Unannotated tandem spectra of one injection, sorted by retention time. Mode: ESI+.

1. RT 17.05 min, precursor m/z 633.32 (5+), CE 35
596.20: 9.6; 597.40: 54.9; 607.04: 12.0; 610.52: 9.0; 611.24: 8.1; 614.57: 7.3; 621.03: 17.8; 713.54: 14.1; 717.88: 61.5; 720.70: 11.6; 738.79: 6.4; 742.01: 10.9; 746.43: 100.0; 769.95: 9.3

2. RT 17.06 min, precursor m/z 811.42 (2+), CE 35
666.46: 15.9; 680.23: 51.2; 680.88: 13.7; 723.06: 13.6; 728.00: 5.9; 736.71: 100.0; 737.45: 31.1; 788.51: 22.4; 793.63: 9.2; 1065.54: 5.8; 1066.49: 6.7; 1164.67: 10.1; 1165.55: 17.5; 1222.54: 8.9

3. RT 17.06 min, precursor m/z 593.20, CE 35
188.19: 52.8; 205.18: 100.0; 381.30: 5.5; 548.69: 5.8; 563.70: 3.8; 577.45: 4.2; 584.52: 2.6

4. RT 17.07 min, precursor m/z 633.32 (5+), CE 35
587.94: 9.9; 593.78: 18.1; 596.52: 9.2; 597.40: 43.5; 606.89: 11.6; 610.72: 9.3; 620.87: 16.1; 713.43: 10.6; 717.86: 74.2; 742.11: 17.2; 745.24: 16.9; 746.49: 100.0; 749.15: 16.4; 763.35: 14.4

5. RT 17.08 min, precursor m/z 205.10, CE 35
188.12: 100.0

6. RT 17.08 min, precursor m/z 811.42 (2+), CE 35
666.21: 12.4; 680.33: 65.0; 722.81: 12.2; 727.78: 5.0; 736.75: 100.0; 737.47: 29.3; 788.36: 18.4; 794.02: 10.7; 1065.50: 6.1; 1066.38: 8.0; 1164.54: 9.5; 1165.52: 17.6; 1166.54: 5.5; 1222.62: 6.8

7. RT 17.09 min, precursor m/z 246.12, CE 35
171.06: 23.2; 175.12: 11.5; 180.21: 17.8; 182.00: 9.9; 190.02: 12.1; 199.98: 9.3; 204.05: 100.0; 205.09: 11.0; 217.20: 12.5; 218.23: 58.0; 224.00: 13.1; 225.31: 9.9; 228.18: 93.6; 229.24: 30.5

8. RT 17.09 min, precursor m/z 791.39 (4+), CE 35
730.74: 36.7; 742.19: 28.8; 745.44: 39.6; 746.84: 100.0; 754.16: 56.3; 758.43: 88.0; 762.85: 40.6; 776.05: 56.6; 778.39: 42.2; 780.39: 35.2; 956.52: 41.4; 957.19: 31.1; 973.94: 87.4; 994.77: 29.6

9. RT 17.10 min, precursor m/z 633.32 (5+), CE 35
591.77: 9.5; 593.82: 16.3; 597.39: 54.0; 607.24: 17.0; 614.61: 12.0; 619.46: 15.1; 620.96: 27.8; 713.45: 14.1; 717.85: 69.0; 720.45: 8.6; 742.07: 9.4; 746.51: 100.0; 762.85: 14.9; 769.67: 11.0

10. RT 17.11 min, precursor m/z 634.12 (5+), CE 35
596.69: 21.0; 597.70: 56.5; 603.47: 11.5; 607.31: 13.3; 611.08: 21.5; 621.11: 20.9; 623.15: 12.2; 713.70: 15.5; 718.01: 75.0; 718.93: 13.1; 720.62: 10.7; 745.15: 15.7; 746.59: 100.0; 769.65: 12.0

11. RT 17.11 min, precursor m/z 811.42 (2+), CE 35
666.27: 22.5; 680.24: 57.3; 680.98: 16.1; 722.85: 16.7; 728.17: 9.0; 736.74: 100.0; 737.44: 43.0; 788.50: 29.4; 793.66: 19.4; 1066.44: 8.9; 1164.60: 12.6; 1165.50: 21.4; 1166.61: 7.6; 1222.51: 10.2

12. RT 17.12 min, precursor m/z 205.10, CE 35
188.25: 100.0

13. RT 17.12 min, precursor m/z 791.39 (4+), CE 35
730.64: 35.4; 742.02: 47.5; 745.88: 42.1; 746.56: 52.6; 753.82: 41.3; 758.42: 81.5; 763.32: 52.2; 776.23: 68.8; 921.72: 36.8; 956.35: 36.7; 957.13: 68.5; 960.32: 36.7; 968.13: 36.4; 973.79: 100.0

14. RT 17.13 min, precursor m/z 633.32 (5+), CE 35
596.51: 11.7; 597.49: 51.9; 603.57: 9.4; 610.77: 10.6; 617.35: 8.4; 619.28: 8.9; 620.99: 19.6; 713.48: 16.0; 717.85: 64.2; 730.32: 8.3; 741.88: 15.5; 745.58: 11.9; 746.52: 100.0; 763.18: 8.6

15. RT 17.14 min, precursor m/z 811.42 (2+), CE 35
666.48: 16.5; 680.22: 63.0; 680.93: 19.1; 722.79: 17.7; 736.69: 100.0; 737.44: 39.1; 788.47: 25.0; 793.31: 7.0; 794.00: 5.0; 1066.52: 10.3; 1164.52: 9.7; 1165.52: 18.3; 1166.53: 5.4; 1222.52: 9.8

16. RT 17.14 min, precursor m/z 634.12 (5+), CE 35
594.12: 7.8; 596.96: 16.5; 597.72: 44.6; 620.81: 9.2; 621.51: 18.6; 623.11: 14.5; 713.52: 9.7; 717.96: 63.4; 718.70: 9.9; 742.43: 9.7; 745.13: 7.7; 746.72: 100.0; 767.05: 8.9; 769.95: 12.4

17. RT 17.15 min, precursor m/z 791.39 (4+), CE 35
741.76: 35.4; 745.67: 25.6; 746.64: 100.0; 753.99: 27.4; 758.38: 70.8; 759.05: 26.0; 763.07: 47.3; 776.07: 36.2; 778.50: 32.8; 951.08: 29.5; 956.47: 30.4; 957.20: 42.0; 967.89: 25.8; 973.70: 67.5

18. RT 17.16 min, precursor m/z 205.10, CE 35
188.12: 100.0

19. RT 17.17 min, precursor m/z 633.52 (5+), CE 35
593.89: 14.8; 597.37: 63.7; 610.76: 15.4; 617.66: 10.7; 619.66: 10.9; 621.00: 28.7; 713.33: 15.4; 717.84: 100.0; 742.06: 19.1; 745.92: 42.8; 746.58: 83.1; 749.10: 14.3; 763.20: 11.6; 769.68: 12.5

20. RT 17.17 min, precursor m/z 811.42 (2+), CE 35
666.20: 13.8; 680.21: 45.6; 680.93: 10.4; 722.80: 10.9; 723.45: 5.5; 736.33: 14.3; 736.98: 100.0; 788.54: 25.6; 793.30: 6.8; 793.94: 6.9; 1066.50: 6.8; 1164.55: 8.5; 1165.51: 15.6; 1222.52: 5.6

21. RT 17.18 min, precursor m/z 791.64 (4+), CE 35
713.59: 22.9; 730.55: 29.3; 744.99: 23.4; 746.42: 100.0; 750.06: 22.0; 753.96: 41.9; 758.60: 89.5; 763.03: 51.0; 776.00: 21.9; 780.36: 27.9; 956.77: 38.8; 960.16: 25.7; 973.94: 74.0; 994.77: 35.0

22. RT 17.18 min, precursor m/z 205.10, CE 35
188.10: 100.0

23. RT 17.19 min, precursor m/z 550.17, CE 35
177.29: 67.7; 195.28: 32.3; 320.72: 55.8; 338.58: 75.8; 417.18: 74.7; 475.84: 45.0; 507.01: 54.0; 513.59: 44.6; 514.77: 85.2; 527.33: 28.6; 531.59: 48.0; 532.27: 100.0; 536.07: 37.8; 537.80: 31.7

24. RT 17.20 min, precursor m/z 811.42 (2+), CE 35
666.20: 12.8; 680.25: 47.0; 680.99: 13.1; 722.89: 19.5; 727.93: 3.9; 736.80: 100.0; 737.51: 22.0; 788.49: 18.3; 793.73: 9.8; 1066.52: 5.0; 1164.37: 5.1; 1165.54: 15.3; 1166.49: 5.1; 1222.53: 9.0

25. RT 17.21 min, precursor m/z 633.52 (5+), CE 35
593.89: 9.2; 596.78: 16.8; 597.44: 39.4; 603.28: 7.6; 610.74: 7.6; 619.65: 14.1; 621.33: 13.7; 622.89: 12.0; 718.02: 53.7; 720.61: 11.8; 742.11: 14.5; 745.06: 9.7; 746.54: 100.0; 749.26: 7.7

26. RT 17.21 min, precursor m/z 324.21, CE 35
212.25: 3.1; 268.14: 100.0

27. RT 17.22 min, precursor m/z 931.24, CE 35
512.77: 33.6; 518.94: 38.7; 551.04: 17.5; 776.23: 17.8; 826.17: 95.8; 851.76: 26.7; 889.22: 20.7; 890.56: 18.4; 897.92: 27.8; 904.52: 25.6; 907.45: 33.4; 909.13: 49.5; 912.12: 100.0; 915.57: 19.9

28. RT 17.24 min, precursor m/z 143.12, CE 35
97.22: 4.9; 101.61: 2.4; 102.30: 11.8; 115.15: 3.6; 122.55: 5.4; 125.14: 100.0; 131.05: 2.1

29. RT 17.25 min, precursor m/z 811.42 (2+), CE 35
666.20: 12.3; 679.80: 11.7; 680.46: 50.7; 722.96: 12.4; 728.53: 4.1; 736.89: 100.0; 788.44: 18.4; 794.05: 4.1; 1066.45: 7.3; 1164.47: 7.7; 1165.51: 15.2; 1166.52: 5.7; 1221.56: 4.1; 1222.48: 7.0

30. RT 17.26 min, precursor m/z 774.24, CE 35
320.33: 7.0; 386.26: 11.7; 403.19: 7.4; 554.05: 14.1; 612.18: 48.4; 665.27: 7.3; 668.74: 29.6; 693.85: 51.6; 718.51: 28.1; 739.40: 9.6; 747.51: 100.0; 754.32: 8.8; 755.12: 17.6; 757.41: 12.3

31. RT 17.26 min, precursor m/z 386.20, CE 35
115.09: 7.0; 236.79: 23.8; 258.11: 6.3; 258.85: 22.4; 294.38: 18.0; 295.08: 100.0; 326.14: 5.7; 334.92: 8.0; 341.32: 8.3; 348.31: 13.4; 368.13: 17.9; 368.75: 34.0; 377.39: 18.9; 378.34: 5.6

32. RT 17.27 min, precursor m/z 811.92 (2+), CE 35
666.11: 7.0; 666.95: 13.8; 680.15: 22.4; 680.93: 48.5; 722.82: 7.6; 723.59: 12.3; 736.63: 34.4; 737.45: 100.0; 788.94: 21.9; 793.75: 6.0; 794.49: 9.3; 1067.43: 6.1; 1165.54: 12.3; 1166.51: 13.7

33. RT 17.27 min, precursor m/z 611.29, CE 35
195.23: 15.8; 196.24: 8.6; 366.30: 10.2; 367.25: 9.4; 397.23: 42.9; 398.34: 82.2; 399.27: 71.1; 437.25: 7.9; 438.20: 14.5; 448.18: 19.7; 449.18: 87.0; 450.22: 100.0; 578.20: 7.6; 579.30: 47.1

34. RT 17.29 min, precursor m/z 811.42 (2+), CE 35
666.22: 15.7; 680.14: 49.8; 680.98: 17.4; 722.76: 12.0; 728.10: 7.5; 736.74: 100.0; 737.48: 29.2; 788.52: 22.8; 793.25: 7.8; 793.92: 7.8; 1066.49: 7.4; 1164.59: 9.0; 1165.47: 19.4; 1222.49: 8.4

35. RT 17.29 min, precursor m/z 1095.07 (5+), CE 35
598.22: 8.5; 798.17: 10.3; 1068.65: 20.9; 1072.33: 13.4; 1283.83: 11.9; 1293.74: 10.7; 1304.26: 14.1; 1335.78: 26.6; 1340.11: 100.0; 1420.80: 10.2; 1426.86: 96.8; 1459.59: 14.5; 1460.36: 13.4; 1862.37: 9.1

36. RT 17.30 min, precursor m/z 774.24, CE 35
251.35: 34.4; 395.47: 25.9; 579.79: 31.1; 623.92: 31.9; 635.17: 25.6; 692.79: 31.5; 693.66: 21.8; 715.98: 100.0; 732.93: 63.9; 740.83: 70.3; 747.89: 68.7; 755.15: 66.4; 756.48: 43.7; 757.79: 27.6

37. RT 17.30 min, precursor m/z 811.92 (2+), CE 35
666.85: 8.5; 680.54: 47.0; 681.32: 8.4; 722.73: 5.6; 723.37: 10.0; 736.72: 37.8; 737.49: 100.0; 788.98: 18.8; 794.41: 9.7; 1066.54: 7.9; 1164.52: 5.6; 1165.56: 10.9; 1166.49: 15.9; 1223.54: 6.3

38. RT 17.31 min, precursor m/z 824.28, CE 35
360.18: 30.6; 433.13: 90.4; 435.57: 63.1; 555.24: 47.1; 574.95: 54.7; 591.96: 34.4; 658.10: 100.0; 662.04: 47.7; 689.10: 30.3; 692.51: 41.1; 709.13: 60.6; 771.08: 82.4; 794.06: 50.0; 806.23: 84.9

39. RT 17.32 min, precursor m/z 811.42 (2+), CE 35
666.22: 10.0; 679.86: 9.0; 680.50: 40.9; 722.93: 9.8; 728.12: 4.0; 736.90: 100.0; 788.47: 15.4; 793.63: 5.3; 1065.63: 4.5; 1066.50: 4.4; 1164.48: 5.9; 1165.44: 13.5; 1166.51: 4.2; 1222.53: 5.7

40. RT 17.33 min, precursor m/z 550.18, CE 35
320.54: 39.4; 374.05: 27.4; 422.21: 26.5; 449.11: 40.1; 450.10: 35.9; 452.80: 60.3; 485.96: 54.6; 494.42: 41.6; 504.06: 59.9; 515.55: 26.2; 531.44: 90.2; 532.72: 100.0; 538.38: 68.5; 543.94: 30.8

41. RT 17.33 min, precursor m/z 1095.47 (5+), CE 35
490.97: 10.8; 598.01: 9.3; 980.51: 9.1; 1066.77: 8.5; 1304.51: 10.3; 1322.50: 14.9; 1331.50: 12.5; 1335.99: 47.2; 1340.29: 100.0; 1420.75: 18.6; 1426.30: 16.2; 1426.91: 43.8; 1427.58: 29.1; 1459.75: 32.0

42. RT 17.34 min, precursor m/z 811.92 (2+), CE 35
666.16: 6.9; 666.88: 12.5; 680.57: 54.3; 681.51: 9.7; 723.59: 10.6; 737.11: 100.0; 737.94: 20.3; 788.86: 15.0; 793.72: 4.8; 794.43: 6.7; 1066.36: 4.8; 1165.52: 10.6; 1166.52: 10.8; 1223.55: 6.6

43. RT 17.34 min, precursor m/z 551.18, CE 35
210.33: 28.2; 324.29: 100.0; 412.41: 20.4; 422.84: 18.0; 461.95: 44.2; 485.41: 21.3; 486.22: 78.3; 494.63: 25.3; 499.52: 48.6; 514.31: 67.7; 529.56: 27.3; 533.45: 31.6; 535.35: 32.8; 542.01: 56.5

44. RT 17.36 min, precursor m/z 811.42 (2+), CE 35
666.25: 9.4; 680.20: 34.0; 680.91: 15.3; 722.77: 9.6; 723.60: 3.7; 736.92: 100.0; 788.26: 9.8; 788.99: 6.8; 793.61: 8.0; 1066.43: 5.9; 1164.51: 6.6; 1165.50: 11.9; 1166.47: 5.5; 1222.55: 8.8

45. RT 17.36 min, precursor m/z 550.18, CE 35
320.11: 30.3; 337.12: 65.6; 357.99: 34.8; 425.31: 72.9; 428.13: 34.1; 453.15: 46.4; 488.05: 48.2; 507.13: 33.5; 514.58: 63.2; 520.23: 41.1; 531.94: 100.0; 533.05: 55.2; 536.77: 43.5; 537.69: 70.2

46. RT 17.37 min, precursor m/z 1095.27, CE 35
491.32: 40.2; 540.64: 28.2; 597.80: 61.6; 598.47: 34.3; 740.65: 32.8; 883.52: 26.8; 902.81: 24.5; 957.44: 26.0; 980.51: 54.2; 1063.01: 25.0; 1065.38: 24.7; 1066.75: 100.0; 1068.83: 46.5; 1072.24: 35.6

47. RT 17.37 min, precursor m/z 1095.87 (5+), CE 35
597.93: 9.1; 980.44: 5.5; 1067.07: 5.2; 1068.78: 6.6; 1294.50: 8.0; 1332.06: 5.5; 1336.02: 16.1; 1340.59: 100.0; 1420.82: 6.5; 1426.89: 37.5; 1427.62: 34.1; 1454.70: 5.6; 1459.82: 10.2; 1460.58: 10.3

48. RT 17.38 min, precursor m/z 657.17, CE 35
318.10: 2.5; 333.16: 100.0; 441.17: 7.6; 460.15: 3.4; 494.96: 49.9; 601.74: 2.6; 605.29: 2.8

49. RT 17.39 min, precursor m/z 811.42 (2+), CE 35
666.49: 14.1; 680.18: 51.2; 680.89: 21.7; 722.89: 19.5; 728.55: 5.3; 736.74: 100.0; 737.48: 27.9; 788.46: 25.4; 793.62: 9.3; 1066.43: 6.3; 1164.57: 9.0; 1165.52: 21.5; 1166.52: 6.8; 1222.52: 8.4

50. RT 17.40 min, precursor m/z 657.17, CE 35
333.09: 100.0; 441.12: 8.6; 494.98: 51.7

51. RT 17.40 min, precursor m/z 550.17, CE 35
388.01: 64.2; 417.18: 51.4; 426.63: 46.9; 450.90: 75.6; 473.84: 62.9; 485.72: 50.6; 493.26: 77.0; 517.05: 60.5; 522.55: 67.3; 528.16: 47.5; 529.40: 54.6; 536.61: 100.0; 537.55: 74.2; 540.26: 49.6

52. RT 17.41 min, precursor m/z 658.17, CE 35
333.07: 75.7; 334.13: 100.0; 441.19: 10.5; 442.28: 9.3; 495.07: 26.0; 495.97: 67.2

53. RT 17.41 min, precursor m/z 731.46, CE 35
229.18: 24.6; 553.53: 61.5; 615.57: 14.3; 632.68: 13.8; 666.22: 25.9; 688.26: 19.7; 689.15: 30.9; 690.38: 25.5; 693.53: 100.0; 699.27: 15.2; 705.05: 13.8; 709.62: 57.3; 712.97: 23.7; 715.43: 11.1

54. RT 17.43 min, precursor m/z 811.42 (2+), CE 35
666.19: 11.3; 680.33: 46.4; 722.82: 11.0; 728.09: 5.2; 736.89: 100.0; 737.85: 3.4; 788.30: 13.1; 789.13: 6.6; 793.22: 5.0; 794.08: 3.9; 1066.45: 5.9; 1164.44: 6.0; 1165.50: 12.9; 1222.56: 5.8

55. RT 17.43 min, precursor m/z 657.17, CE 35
333.10: 100.0; 441.10: 9.3; 494.93: 52.7; 638.56: 3.2

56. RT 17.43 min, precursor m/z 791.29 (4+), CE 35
763.99: 13.2; 771.26: 20.7; 772.88: 11.2; 775.38: 100.0; 951.08: 18.2; 951.93: 12.5; 963.15: 10.6; 964.03: 28.4; 1000.36: 21.7; 1001.18: 11.3; 1006.16: 13.3; 1007.11: 11.6; 1010.79: 25.9; 1025.79: 12.0

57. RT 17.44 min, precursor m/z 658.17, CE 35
318.16: 2.3; 333.11: 83.8; 334.17: 100.0; 441.26: 9.1; 442.26: 15.6; 494.90: 25.2; 496.01: 78.1; 577.02: 2.9; 605.96: 4.5; 621.25: 4.1; 629.01: 4.4; 632.66: 3.8; 640.00: 3.7; 646.54: 4.5

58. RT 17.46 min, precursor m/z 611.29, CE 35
366.14: 12.3; 367.20: 8.1; 369.24: 8.5; 370.24: 8.4; 397.26: 43.2; 398.26: 67.9; 399.31: 86.7; 437.11: 12.3; 438.16: 14.1; 448.23: 25.7; 449.22: 75.4; 450.19: 100.0; 578.50: 9.4; 579.36: 39.5

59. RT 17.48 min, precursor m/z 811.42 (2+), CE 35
665.91: 8.0; 666.57: 10.1; 680.15: 60.5; 680.95: 14.7; 723.16: 15.7; 736.67: 100.0; 737.40: 30.2; 788.29: 22.6; 793.78: 10.9; 1065.43: 7.5; 1066.48: 6.7; 1164.53: 12.3; 1165.50: 17.7; 1222.46: 7.1

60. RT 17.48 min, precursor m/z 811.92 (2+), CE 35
666.82: 8.0; 679.86: 9.1; 680.64: 48.7; 681.47: 8.4; 723.27: 13.2; 728.52: 7.2; 736.69: 35.1; 737.42: 100.0; 788.96: 22.9; 793.98: 13.3; 1066.46: 6.7; 1165.48: 13.7; 1166.47: 16.0; 1223.59: 7.0

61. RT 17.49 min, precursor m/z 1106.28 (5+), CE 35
597.93: 8.5; 980.56: 9.5; 1077.98: 9.4; 1079.86: 9.8; 1311.91: 9.8; 1318.31: 10.1; 1322.27: 8.7; 1354.19: 100.0; 1439.62: 10.9; 1445.22: 61.7; 1446.03: 17.4; 1478.27: 22.7; 1479.17: 8.0; 1898.56: 10.3

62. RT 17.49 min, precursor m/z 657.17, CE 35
333.06: 100.0; 439.71: 6.2; 441.15: 10.3; 481.09: 8.1; 488.42: 5.3; 494.46: 14.5; 495.11: 50.0; 565.66: 6.4; 601.67: 5.3; 605.31: 8.9; 641.92: 4.1; 644.32: 17.0; 645.16: 8.3; 646.31: 4.4

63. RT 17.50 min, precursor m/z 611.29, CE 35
195.12: 17.3; 196.16: 11.6; 236.25: 8.6; 367.26: 14.9; 369.19: 8.7; 397.22: 32.4; 398.28: 72.1; 399.26: 80.6; 437.24: 11.0; 438.26: 8.9; 448.26: 20.8; 449.17: 67.9; 450.24: 100.0; 579.29: 44.2

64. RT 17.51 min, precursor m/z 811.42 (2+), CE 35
666.46: 17.4; 680.22: 52.2; 680.97: 15.8; 723.04: 14.1; 736.77: 100.0; 737.47: 37.8; 788.44: 28.2; 793.52: 11.8; 1065.49: 6.1; 1066.53: 7.8; 1164.54: 11.6; 1165.54: 19.1; 1166.58: 4.6; 1222.58: 9.9

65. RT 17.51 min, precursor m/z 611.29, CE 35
195.00: 14.3; 196.21: 13.8; 366.20: 13.6; 367.31: 10.6; 370.22: 10.7; 397.11: 45.4; 398.20: 78.9; 399.20: 91.0; 438.08: 11.6; 448.19: 25.4; 449.20: 68.2; 450.16: 100.0; 578.36: 11.8; 579.31: 38.0

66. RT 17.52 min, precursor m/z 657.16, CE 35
333.11: 100.0; 441.15: 8.4; 481.19: 43.8; 488.31: 22.1; 494.80: 78.2; 560.39: 20.9; 561.13: 7.7; 566.79: 6.7; 601.71: 21.7; 605.26: 19.7; 635.03: 9.8; 643.46: 18.4; 644.74: 41.4; 645.99: 16.2

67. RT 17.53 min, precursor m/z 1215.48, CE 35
1077.94: 100.0

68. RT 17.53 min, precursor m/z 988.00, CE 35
599.19: 33.7; 807.47: 100.0; 812.04: 78.6; 825.10: 25.4; 980.14: 37.9

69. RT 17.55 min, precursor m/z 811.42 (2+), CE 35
666.39: 12.0; 680.16: 47.5; 680.91: 16.1; 722.73: 12.2; 723.39: 5.0; 736.34: 13.6; 736.98: 100.0; 788.31: 12.6; 789.06: 6.9; 793.65: 9.1; 1066.46: 5.6; 1164.50: 7.5; 1165.47: 15.8; 1222.44: 6.3

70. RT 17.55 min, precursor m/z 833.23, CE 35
331.19: 2.1; 332.08: 12.9; 347.10: 100.0; 508.95: 45.6; 670.87: 24.8

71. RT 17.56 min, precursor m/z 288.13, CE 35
95.20: 43.4; 112.22: 100.0; 138.15: 47.0; 177.12: 88.3; 270.21: 47.4

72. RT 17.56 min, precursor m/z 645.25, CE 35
302.95: 52.3; 376.46: 48.2; 436.19: 41.8; 457.33: 89.4; 482.67: 52.2; 511.46: 100.0; 521.19: 44.3; 527.92: 75.2; 540.43: 60.3; 556.35: 54.5; 606.89: 64.2; 624.46: 83.7; 626.78: 77.1; 627.54: 51.0

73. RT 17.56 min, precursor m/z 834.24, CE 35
304.20: 3.1; 317.17: 3.3; 332.07: 9.5; 333.19: 14.0; 347.08: 100.0; 348.16: 95.7; 509.02: 28.0; 510.06: 48.7; 670.86: 12.8; 671.95: 41.2; 695.80: 3.8; 793.80: 11.7; 802.34: 12.5; 809.73: 5.0

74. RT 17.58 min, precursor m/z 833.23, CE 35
332.16: 8.1; 347.09: 100.0; 508.95: 44.8; 670.91: 28.8

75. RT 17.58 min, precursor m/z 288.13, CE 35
95.24: 43.8; 112.18: 100.0; 138.18: 45.1; 177.10: 97.7; 270.15: 47.3

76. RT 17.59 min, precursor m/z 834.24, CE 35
332.12: 9.5; 333.23: 8.2; 347.08: 100.0; 348.11: 91.9; 480.31: 3.4; 509.06: 30.6; 509.93: 49.7; 671.05: 20.6; 672.03: 30.9; 695.88: 5.4; 751.92: 7.2; 752.69: 5.4; 793.51: 6.2; 802.63: 7.1

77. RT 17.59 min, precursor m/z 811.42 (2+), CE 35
666.37: 19.6; 680.18: 51.6; 680.96: 18.3; 722.76: 12.2; 736.74: 100.0; 737.43: 32.1; 788.28: 17.7; 789.01: 7.3; 793.65: 14.1; 1066.50: 5.4; 1164.57: 9.5; 1165.51: 20.0; 1166.52: 6.3; 1222.45: 9.7

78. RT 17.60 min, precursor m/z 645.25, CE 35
314.37: 18.5; 433.18: 22.5; 436.16: 29.9; 458.26: 46.7; 474.68: 24.3; 479.77: 16.4; 483.31: 25.6; 496.27: 27.9; 530.40: 23.4; 547.58: 36.1; 573.78: 30.2; 580.40: 16.4; 627.06: 100.0; 632.10: 29.6

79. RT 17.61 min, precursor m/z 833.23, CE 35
332.10: 8.4; 347.09: 100.0; 509.03: 41.1; 670.90: 26.2

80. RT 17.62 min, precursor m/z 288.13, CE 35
95.24: 40.4; 112.20: 100.0; 138.22: 42.7; 145.16: 3.4; 177.18: 94.0; 270.09: 47.2

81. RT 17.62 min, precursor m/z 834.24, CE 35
317.11: 6.6; 332.12: 12.5; 333.13: 8.0; 347.04: 100.0; 348.13: 94.3; 508.90: 29.2; 510.00: 38.7; 670.90: 12.5; 671.92: 44.7; 695.99: 14.8; 752.35: 13.9; 793.82: 3.9; 802.48: 23.4; 814.56: 3.9

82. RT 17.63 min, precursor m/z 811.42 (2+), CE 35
666.23: 10.5; 680.37: 48.1; 722.79: 10.6; 723.54: 3.4; 728.08: 5.2; 736.94: 100.0; 788.27: 14.2; 789.08: 5.7; 793.67: 8.5; 1066.39: 5.5; 1164.64: 7.5; 1165.55: 13.1; 1221.61: 3.8; 1222.56: 5.2

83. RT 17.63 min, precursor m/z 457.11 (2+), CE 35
359.10: 2.6; 439.04: 100.0

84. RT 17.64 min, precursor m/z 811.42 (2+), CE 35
666.17: 15.1; 666.81: 6.3; 680.25: 53.5; 680.96: 15.3; 722.96: 19.5; 736.76: 100.0; 737.50: 33.3; 788.54: 23.6; 793.61: 12.1; 1066.45: 9.1; 1164.57: 9.7; 1165.48: 20.4; 1166.46: 5.3; 1222.53: 8.5

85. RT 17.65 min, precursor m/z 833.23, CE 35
331.29: 3.6; 332.21: 7.7; 347.12: 100.0; 480.21: 3.8; 508.92: 46.4; 670.90: 20.5; 783.02: 2.5

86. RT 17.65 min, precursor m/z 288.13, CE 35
95.20: 41.3; 112.24: 97.4; 138.15: 37.5; 145.20: 2.1; 177.12: 100.0; 270.15: 49.4

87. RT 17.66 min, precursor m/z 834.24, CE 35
347.14: 79.2; 348.23: 100.0; 508.88: 38.2; 509.90: 44.1; 671.10: 24.1; 671.84: 50.8; 680.81: 20.2; 682.23: 17.5; 695.25: 14.2; 695.90: 42.1; 791.32: 14.5; 802.37: 38.3; 814.62: 15.8; 817.15: 14.2

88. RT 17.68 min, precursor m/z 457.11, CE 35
359.12: 2.7; 439.10: 100.0

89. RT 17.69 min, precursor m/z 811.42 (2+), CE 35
666.19: 15.6; 680.15: 49.3; 680.93: 9.9; 722.65: 13.3; 736.69: 100.0; 737.42: 21.1; 788.22: 17.5; 788.95: 5.8; 793.08: 7.1; 793.91: 6.0; 1164.56: 12.4; 1165.53: 13.4; 1221.51: 5.7; 1222.52: 7.2

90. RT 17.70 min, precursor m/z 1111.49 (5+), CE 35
1079.93: 8.5; 1083.68: 10.0; 1089.02: 10.5; 1311.09: 9.1; 1318.34: 8.7; 1336.06: 10.3; 1356.85: 11.5; 1361.01: 82.2; 1439.56: 13.0; 1445.32: 100.0; 1478.08: 16.2; 1478.79: 9.5; 1862.83: 7.7; 1898.56: 11.0

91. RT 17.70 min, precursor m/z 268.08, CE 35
222.11: 100.0; 249.93: 67.2

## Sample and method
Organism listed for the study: Spinacia oleracea
Acquired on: LTQ-FT (Thermo Fisher Scientific)
Run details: tissue: leaf; cultivar: Kurohaminstarland; organism: Spinacia oleracea
Project: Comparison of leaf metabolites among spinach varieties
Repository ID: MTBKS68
